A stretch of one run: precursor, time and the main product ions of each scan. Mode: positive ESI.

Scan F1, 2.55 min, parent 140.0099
78.960 | 15; 78.996 | 68; 80.992 | 33; 88.991 | 10; 90.989 | 22; 92.915 | 7; 97.006 | 83; 99.005 | 100; 103.993 | 6; 104.960 | 18; 105.965 | 10; 107.960 | 14; 109.978 | 7; 117.010 | 15; 120.990 | 9; 122.994 | 11; 124.963 | 41; 125.004 | 7; 126.984 | 7; 127.985 | 11; 140.008 | 8

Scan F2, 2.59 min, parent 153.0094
78.981 | 6; 78.997 | 16; 90.948 | 10; 97.007 | 100; 100.997 | 7; 101.015 | 34; 104.957 | 10; 104.995 | 31; 105.960 | 7; 108.989 | 19; 109.012 | 9; 110.020 | 16; 115.018 | 7; 118.016 | 13; 122.962 | 6; 123.007 | 13; 123.132 | 5; 124.985 | 7; 125.990 | 8; 132.021 | 8; 140.979 | 54; 141.015 | 33

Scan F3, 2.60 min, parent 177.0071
76.994 | 4; 77.988 | 2; 86.003 | 31; 86.993 | 16; 87.997 | 7; 91.055 | 3; 95.009 | 100; 96.007 | 25; 97.004 | 9; 104.014 | 46; 105.012 | 16; 106.013 | 3; 108.997 | 5; 116.005 | 23; 117.003 | 13; 117.999 | 13; 118.950 | 2; 125.012 | 7; 126.010 | 10; 138.995 | 2; 146.006 | 6; 147.006 | 6

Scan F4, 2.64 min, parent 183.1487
70.956 | 33; 72.080 | 18; 72.936 | 23; 79.018 | 12; 88.965 | 17; 90.946 | 67; 108.956 | 16; 114.914 | 13; 114.985 | 12; 115.978 | 31; 116.910 | 28; 117.970 | 11; 118.926 | 9; 122.993 | 16; 123.990 | 41; 132.925 | 23; 134.920 | 100; 144.987 | 18; 150.953 | 17; 152.932 | 90; 153.934 | 10; 167.953 | 25

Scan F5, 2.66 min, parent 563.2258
70.065 | 8; 72.080 | 4; 97.075 | 10; 98.073 | 3; 112.086 | 2; 114.102 | 100; 115.105 | 5; 130.100 | 2; 140.080 | 3; 150.091 | 2; 154.984 | 3; 235.117 | 4; 250.127 | 3; 261.055 | 5; 290.059 | 2; 364.135 | 2; 461.187 | 9; 486.997 | 2; 500.204 | 2; 503.211 | 2; 519.234 | 12; 563.219 | 5

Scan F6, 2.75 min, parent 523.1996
79.019 | 19; 135.078 | 27; 189.088 | 15; 191.068 | 28; 217.083 | 31; 218.097 | 16; 221.135 | 14; 223.146 | 15; 237.118 | 17; 237.163 | 14; 239.105 | 17; 253.160 | 16; 255.138 | 19; 291.131 | 21; 293.151 | 19; 300.132 | 16; 307.135 | 18; 335.120 | 14; 373.166 | 30; 427.172 | 22; 445.186 | 100; 523.195 | 19

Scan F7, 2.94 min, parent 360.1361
79.021 | 44; 81.069 | 36; 119.084 | 45; 133.101 | 35; 134.980 | 93; 152.989 | 78; 157.101 | 32; 161.013 | 43; 168.028 | 26; 170.999 | 30; 227.102 | 35; 229.108 | 27; 234.110 | 29; 237.103 | 26; 238.110 | 27; 243.114 | 57; 252.118 | 32; 257.111 | 26; 266.106 | 45; 273.117 | 65; 282.122 | 100; 291.127 | 34

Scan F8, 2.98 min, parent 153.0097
74.940 | 7; 78.995 | 48; 79.020 | 10; 90.980 | 17; 92.947 | 5; 93.959 | 14; 94.044 | 13; 97.007 | 100; 101.014 | 13; 105.994 | 7; 107.912 | 11; 108.959 | 6; 108.992 | 6; 110.019 | 9; 118.016 | 8; 123.006 | 27; 127.000 | 11; 132.016 | 10; 136.048 | 10; 140.981 | 51; 141.015 | 16; 142.996 | 9

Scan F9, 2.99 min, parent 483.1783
71.046 | 14; 133.099 | 9; 136.075 | 14; 165.064 | 8; 171.116 | 9; 193.041 | 8; 211.113 | 11; 213.088 | 8; 236.057 | 11; 249.069 | 17; 273.110 | 12; 291.078 | 15; 305.060 | 17; 311.064 | 8; 319.073 | 10; 351.099 | 100; 352.108 | 12; 353.095 | 9; 379.095 | 14; 397.103 | 9; 423.254 | 9; 437.173 | 16

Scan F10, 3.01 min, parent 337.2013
85.028 | 49; 91.053 | 48; 93.071 | 34; 101.949 | 60; 121.064 | 32; 135.083 | 34; 147.045 | 28; 147.083 | 49; 177.085 | 37; 187.073 | 59; 197.977 | 34; 198.917 | 46; 205.086 | 71; 205.124 | 48; 217.979 | 32; 223.097 | 63; 233.118 | 79; 235.135 | 43; 251.128 | 32; 253.109 | 92; 261.181 | 45; 337.200 | 100

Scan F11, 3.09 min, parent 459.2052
79.021 | 31; 107.085 | 11; 119.085 | 12; 135.079 | 11; 145.101 | 10; 161.059 | 11; 161.096 | 10; 179.109 | 10; 191.104 | 33; 209.116 | 17; 229.157 | 9; 231.174 | 18; 241.158 | 9; 257.157 | 25; 259.132 | 16; 259.168 | 23; 285.151 | 16; 287.165 | 23; 303.160 | 42; 335.187 | 12; 381.193 | 100; 382.196 | 10

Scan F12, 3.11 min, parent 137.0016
74.012 | 6; 77.969 | 6; 77.987 | 19; 78.084 | 6; 79.015 | 4; 86.000 | 45; 86.993 | 81; 87.066 | 5; 87.993 | 6; 95.009 | 100; 95.075 | 7; 95.999 | 92; 97.004 | 11; 99.010 | 16; 104.015 | 46; 107.966 | 4; 115.976 | 4; 116.003 | 21; 116.993 | 5; 118.949 | 6; 124.987 | 6; 125.011 | 15

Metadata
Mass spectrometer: Maxis II HD Bruker q-TOF
Preparation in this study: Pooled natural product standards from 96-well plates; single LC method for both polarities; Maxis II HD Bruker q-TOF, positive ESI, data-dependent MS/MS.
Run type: standard
Data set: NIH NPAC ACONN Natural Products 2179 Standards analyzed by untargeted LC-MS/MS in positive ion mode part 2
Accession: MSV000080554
